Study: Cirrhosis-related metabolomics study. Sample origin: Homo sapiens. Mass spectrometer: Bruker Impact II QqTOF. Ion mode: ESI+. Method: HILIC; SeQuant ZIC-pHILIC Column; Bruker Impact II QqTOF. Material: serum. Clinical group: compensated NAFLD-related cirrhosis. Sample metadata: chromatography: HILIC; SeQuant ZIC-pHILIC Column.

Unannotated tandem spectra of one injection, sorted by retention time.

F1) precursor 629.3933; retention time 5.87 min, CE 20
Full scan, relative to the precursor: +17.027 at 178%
- dominant, above 60% of base peak: 399.326

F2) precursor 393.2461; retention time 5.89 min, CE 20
- dominant, above 60% of base peak: 155.010
- minor, 5-25%: 71.086 83.085 85.101 95.086 98.984 109.101 239.236 393.242

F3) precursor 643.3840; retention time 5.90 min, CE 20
- dominant, above 60% of base peak: 432.311 450.323
- major, 25-60%: 381.317 399.325 417.338 433.320 451.324 453.355 626.354
- minor, 5-25%: 415.323 575.368 627.359 629.391

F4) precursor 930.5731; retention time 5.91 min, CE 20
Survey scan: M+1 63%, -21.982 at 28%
- dominant, above 60% of base peak: 496.341
- major, 25-60%: 497.345
- minor, 5-25%: 498.350 522.356 524.372
- trace, below 5%: 525.375

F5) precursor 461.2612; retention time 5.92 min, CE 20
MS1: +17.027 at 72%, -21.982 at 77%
- dominant, above 60% of base peak: 98.985 287.237 459.247

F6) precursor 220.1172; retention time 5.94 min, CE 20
- dominant, above 60% of base peak: 90.055

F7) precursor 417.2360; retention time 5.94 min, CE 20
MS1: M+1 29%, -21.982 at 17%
- dominant, above 60% of base peak: 155.009

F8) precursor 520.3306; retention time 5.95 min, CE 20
- dominant, above 60% of base peak: 104.107 184.073
- trace, below 5%: 86.096 185.077 504.346 506.362

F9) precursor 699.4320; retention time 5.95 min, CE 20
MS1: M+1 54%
- dominant, above 60% of base peak: 184.073
- major, 25-60%: 699.439
- minor, 5-25%: 89.059 685.433 697.422

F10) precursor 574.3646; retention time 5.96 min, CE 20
- dominant, above 60% of base peak: 574.363
- major, 25-60%: 184.073 313.273 572.350 572.372

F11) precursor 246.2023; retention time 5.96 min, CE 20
- dominant, above 60% of base peak: 246.205

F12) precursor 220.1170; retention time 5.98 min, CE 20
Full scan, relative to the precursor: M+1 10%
- dominant, above 60% of base peak: 90.055
- major, 25-60%: 220.117
